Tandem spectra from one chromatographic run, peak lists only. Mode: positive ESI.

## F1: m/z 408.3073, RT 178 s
mz,intensity
71.0869,31
81.0191,37
113.1316,40
149.0232,999
167.0342,140
178.1192,33
192.1372,23
195.1245,66
206.1523,29
220.1682,29
221.1755,286
222.1837,30
250.1789,403
261.1487,41
266.1741,156
279.1619,97
321.2195,23
362.3037,99
391.2856,650
391.3424,69
406.2977,110
408.3080,566

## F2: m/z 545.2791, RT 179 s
mz,intensity
144.9438,14
165.0311,32
183.0419,130
229.0027,323
379.1070,118
435.1703,999
545.2807,472

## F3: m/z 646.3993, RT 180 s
mz,intensity
102.1276,116
183.0441,14
229.0042,17
435.1692,71
460.2886,6
505.3980,8
545.2695,21
545.2931,21
573.3375,6
586.2970,6
586.3882,13
614.4459,8
629.4645,7
646.4012,999

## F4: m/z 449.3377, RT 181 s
mz,intensity
59.0631,322
88.1090,10
88.1229,17
102.1233,22
295.1786,25
301.0173,12
363.2165,21
366.2057,21
431.3577,45
432.3205,15
432.3539,45
449.3428,999

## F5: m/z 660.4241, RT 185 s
mz,intensity
88.1129,80
227.1296,39
237.0320,17
313.2785,31
369.2277,63
387.2404,43
483.3735,29
573.3173,15
597.3860,12
597.4240,12
600.3588,14
602.5084,12
624.4694,16
625.4143,19
625.4647,140
643.3956,12
643.4491,19
643.4698,31
643.4935,33
643.5333,10
658.1591,10
660.4211,999

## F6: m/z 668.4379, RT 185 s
mz,intensity
59.0627,30
309.2076,260
310.2154,184
323.2268,588
324.2285,538
324.2622,27
341.2356,27
383.2371,27
383.2467,81
384.2546,90
415.2255,22
541.4553,23
595.2698,27
607.4949,119
608.3088,46
608.3871,24
608.5012,999
626.5339,30
650.4823,28
651.2884,27
651.3347,70
668.4391,587

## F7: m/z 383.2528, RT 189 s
mz,intensity
323.2261,999
341.2375,22
383.2552,584

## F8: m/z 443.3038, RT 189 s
mz,intensity
309.2093,202
323.2262,999
341.2400,27
383.2460,221
383.2845,52

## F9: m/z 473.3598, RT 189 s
mz,intensity
59.0618,15
59.0661,16
88.1140,17
219.1757,13
310.2163,26
324.2277,13
372.1765,7
384.2535,7
413.2670,361
420.2307,32
420.4019,45
429.3647,22
438.3995,15
455.3426,15
455.3712,11
456.3129,15
473.3561,999

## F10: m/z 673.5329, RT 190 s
mz,intensity
315.2281,13
329.2433,999
367.2832,175
389.2636,50
613.5023,40
673.5360,687

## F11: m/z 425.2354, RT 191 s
mz,intensity
80.9494,142
172.9925,17
175.0059,13
187.0109,11
239.1600,14
240.1541,14
307.2502,16
323.2268,259
324.2270,999
327.2880,15
341.1761,14
341.2444,17
342.2444,29
343.1959,109
365.2556,28
365.3194,18
367.2813,285
384.2217,30
384.2451,102
384.2861,62
407.3848,15
425.2388,470

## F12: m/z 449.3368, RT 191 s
mz,intensity
59.0629,488
104.9928,38
165.0275,7
307.2471,11
307.2733,7
309.2508,7
315.2243,39
329.2304,10
330.2164,10
348.1893,8
348.2097,8
348.2531,10
366.1426,20
366.2142,8
367.2809,661
389.2620,144
393.0750,8
405.2564,8
414.3377,22
431.3603,9
432.3485,35
449.3378,999

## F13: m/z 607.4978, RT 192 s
mz,intensity
322.2020,12
323.2256,863
329.2454,13
341.2366,32
547.3630,13
571.4308,9
572.4779,15
589.4410,9
607.4952,999

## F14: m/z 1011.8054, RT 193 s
mz,intensity
309.2125,62
323.2271,12
383.2551,20
401.2446,8
602.3714,38
621.4968,19
621.5179,13
635.4974,10
653.4824,16
667.5164,803
726.5538,22
727.3091,11
727.4559,33
727.5341,115
951.6198,35
951.6826,14
951.7314,53
951.7845,21
951.8195,43
1011.8073,999

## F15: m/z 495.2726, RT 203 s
mz,intensity
88.1159,15
102.1283,33
103.1293,31
301.1412,48
374.9582,10
413.2659,999
417.3707,11
442.3673,11
460.3959,34
495.2776,197

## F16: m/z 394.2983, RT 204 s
mz,intensity
71.0855,14
113.1356,12
114.1339,10
121.0309,10
127.0862,11
133.0916,32
149.0231,130
150.0271,175
151.0290,158
152.0304,80
167.0279,13
168.0384,29
169.0429,15
170.0428,28
195.1234,84
262.1473,15
264.1553,15
282.1697,32
311.1400,12
311.1745,32
377.3256,51
394.2996,999

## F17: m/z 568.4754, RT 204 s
mz,intensity
89.0612,15
133.0865,40
147.1194,13
177.1134,23
225.1862,18
265.2132,38
279.2277,45
281.2467,27
313.3108,20
357.3420,36
413.2610,14
414.2802,27
415.3496,27
433.3706,18
469.4352,15
487.4493,53
497.4351,94
497.4590,28
515.4507,165
533.4580,421
551.4578,600
568.4808,999

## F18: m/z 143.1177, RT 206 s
mz,intensity
55.0634,10
58.0662,20
59.0640,336
60.0464,90
60.0849,10
84.0836,273
97.0819,13
101.0289,26
101.1089,492
101.9482,20
102.0946,251
143.1206,999

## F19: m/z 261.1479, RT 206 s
mz,intensity
54.9880,81
88.1163,102
95.0890,27
98.9754,999
99.9806,478
140.0004,515
141.0022,48
141.0394,97
158.9942,240
159.0281,103
159.9963,309
160.0371,422
178.0650,73
200.0339,231
201.0232,231
201.0603,490
244.1324,127
244.1964,127
261.1505,132

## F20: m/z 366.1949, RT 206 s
mz,intensity
84.0826,23
88.1134,430
89.0571,10
127.0896,37
139.0144,13
201.0493,140
222.1169,25
223.0718,41
223.1062,74
279.0927,999
281.1825,19
314.9228,29
331.2492,10
349.2859,109
366.1986,322

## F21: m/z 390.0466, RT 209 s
mz,intensity
88.1133,91
123.1188,145
129.0545,127
149.0198,114
149.0689,68
177.1012,75
223.2056,112
243.1842,58
261.1952,584
267.8705,61
307.1415,295
329.7214,68
329.9573,238
341.3016,104
348.9816,70
348.9941,466
349.0615,524
349.0779,326
355.2472,141
355.3047,458
373.2668,144
373.3171,999

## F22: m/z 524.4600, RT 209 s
mz,intensity
87.0475,17
88.1113,23
89.0607,24
104.1088,20
116.1074,21
125.0033,16
133.0886,64
184.0726,77
189.1628,20
205.1618,18
281.2466,16
283.1773,56
313.3143,16
387.3191,19
453.3984,17
471.4219,223
489.4287,211
506.3651,18
506.4242,27
507.4227,648
522.7933,26
524.4527,999

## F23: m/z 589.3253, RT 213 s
mz,intensity
59.0639,115
119.0776,8
199.1216,12
199.1463,21
281.2415,17
317.1824,9
413.2541,25
413.2894,15
469.3148,13
483.2121,7
527.2607,7
554.4100,7
571.4038,7
571.4745,13
572.3066,10
572.3472,15
572.4468,7
572.5059,22
589.3289,999

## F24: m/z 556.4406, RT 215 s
mz,intensity
88.1128,9
89.0624,10
119.0855,13
133.0636,18
133.0860,27
177.0913,186
177.1125,33
327.2031,7
371.2244,153
405.2105,32
405.3027,10
413.2479,7
413.2763,14
419.2023,7
521.4189,17
538.4473,8
539.2850,54
539.3511,11
539.3799,7
539.4212,43
554.6508,15
556.4381,999

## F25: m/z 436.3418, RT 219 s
mz,intensity
57.0726,10
71.0875,15
88.1149,13
89.0610,11
113.1329,24
121.0318,5
133.0847,15
149.0233,429
167.0332,76
195.1276,19
261.1489,40
279.1578,80
349.2280,5
349.3053,9
353.1966,9
363.1809,6
391.2836,494
419.2360,6
419.3217,12
419.3711,216
436.3415,999

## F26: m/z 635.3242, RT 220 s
mz,intensity
163.1110,21
215.1411,7
219.1739,43
223.0503,11
241.1935,10
271.2079,19
279.1154,16
297.1240,5
335.1820,17
361.0989,23
411.0730,8
417.1565,13
467.1397,60
519.1083,6
523.2017,164
579.2643,235
635.3265,999

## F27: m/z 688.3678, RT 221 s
mz,intensity
105.0729,56
133.0906,75
177.1150,54
285.1678,207
298.2492,56
431.0976,68
431.2224,195
431.2360,178
503.3140,354
549.2771,261
551.2744,121
551.3019,137
603.4972,80
615.2192,61
625.4154,483
625.4892,82
628.1412,61
628.2190,61
671.3029,63
671.3404,550
671.3625,106
688.3775,999

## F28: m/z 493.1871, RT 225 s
mz,intensity
60.0830,25
102.1288,999
103.0879,39
103.1322,272
117.0109,26
149.0250,13
363.1710,26
364.1754,27
420.2357,21
433.2630,17
463.1803,62
476.3009,66

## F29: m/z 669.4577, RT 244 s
mz,intensity
59.0641,40
184.0707,20
203.1453,25
219.1741,999
279.0940,89
279.1270,20
279.1433,20
279.1908,26
413.2654,81
414.2672,31
540.3117,47
584.4803,43
596.3708,311
597.4570,30
606.4622,77
609.2264,23
609.2665,33
609.3964,55
616.1772,110
633.4229,30
652.3673,56
652.5281,27

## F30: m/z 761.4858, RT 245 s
mz,intensity
163.1109,9
179.1062,44
203.1426,16
219.1739,862
632.3326,18
688.3971,38
744.4565,120
761.4835,999

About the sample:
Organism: Homo sapiens
Clinical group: healthy control
Method: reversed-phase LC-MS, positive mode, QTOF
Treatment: rest
Material: plasma
Dataset: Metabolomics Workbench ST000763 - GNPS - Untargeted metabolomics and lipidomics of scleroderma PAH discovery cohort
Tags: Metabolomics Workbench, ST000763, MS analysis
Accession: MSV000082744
